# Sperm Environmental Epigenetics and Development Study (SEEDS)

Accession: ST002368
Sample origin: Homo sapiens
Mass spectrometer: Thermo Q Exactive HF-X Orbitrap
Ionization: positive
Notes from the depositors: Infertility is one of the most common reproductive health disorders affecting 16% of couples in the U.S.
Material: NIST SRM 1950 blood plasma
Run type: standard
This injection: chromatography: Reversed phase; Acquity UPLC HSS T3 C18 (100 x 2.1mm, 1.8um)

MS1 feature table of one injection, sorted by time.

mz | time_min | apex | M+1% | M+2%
146.0450 | 0.88 | 6.8e5 | - | -
128.0344 | 0.88 | 4.2e5 | - | -
194.0484 | 0.88 | 4.1e5 | - | -
140.9492 | 0.88 | 3.7e5 | - | -
171.9963 | 0.88 | 2.3e5 | - | -
174.9690 | 0.88 | 1.9e5 | - | -
131.9616 | 0.88 | 1.8e5 | - | -
134.9871 | 0.88 | 1.8e5 | - | -
146.1177 | 0.91 | 1.5e6 | - | -
170.0425 | 0.91 | 1.0e6 | - | -
135.9566 | 0.91 | 2.5e5 | - | -
170.9972 | 0.91 | 2.3e5 | - | -
89.9626 | 0.91 | 2.0e5 | - | -
117.9343 | 0.91 | 1.4e5 | - | -
134.0813 | 0.93 | 5.8e5 | - | -
203.2232 | 0.93 | 5.3e5 | - | -
127.0504 | 0.93 | 4.9e5 | - | -
214.0146 | 0.93 | 4.7e5 | - | -
158.9767 | 0.93 | 4.1e5 | - | -
100.0839 | 0.93 | 4.0e5 | - | -
139.0385 | 0.93 | 3.9e5 | - | -
194.0285 | 0.93 | 2.9e5 | - | -
120.9432 | 0.93 | 2.6e5 | - | -
217.9541 | 0.93 | 2.3e5 | - | -
73.0842 | 0.96 | 9.2e6 | - | -
130.0861 | 0.96 | 4.1e6 | - | -
162.0503 | 0.96 | 3.6e6 | - | -
216.0980 | 0.96 | 3.4e6 | - | -
203.0350 | 0.96 | 2.9e6 | - | -
149.0234 | 0.96 | 1.7e6 | - | -
142.0865 | 0.96 | 1.1e6 | - | -
72.0434 | 0.96 | 3.7e5 | - | -
156.0654 | 0.96 | 2.5e5 | - | -
152.9976 | 0.96 | 2.1e5 | - | -
125.0599 | 0.96 | 2.1e5 | - | -
129.0912 | 0.96 | 1.8e5 | - | -
163.0027 | 0.96 | 1.7e5 | - | -
154.0500 | 0.96 | 1.6e5 | - | -
99.0034 | 0.96 | 1.4e5 | - | -
91.0391 | 0.98 | 9.6e6 | - | -
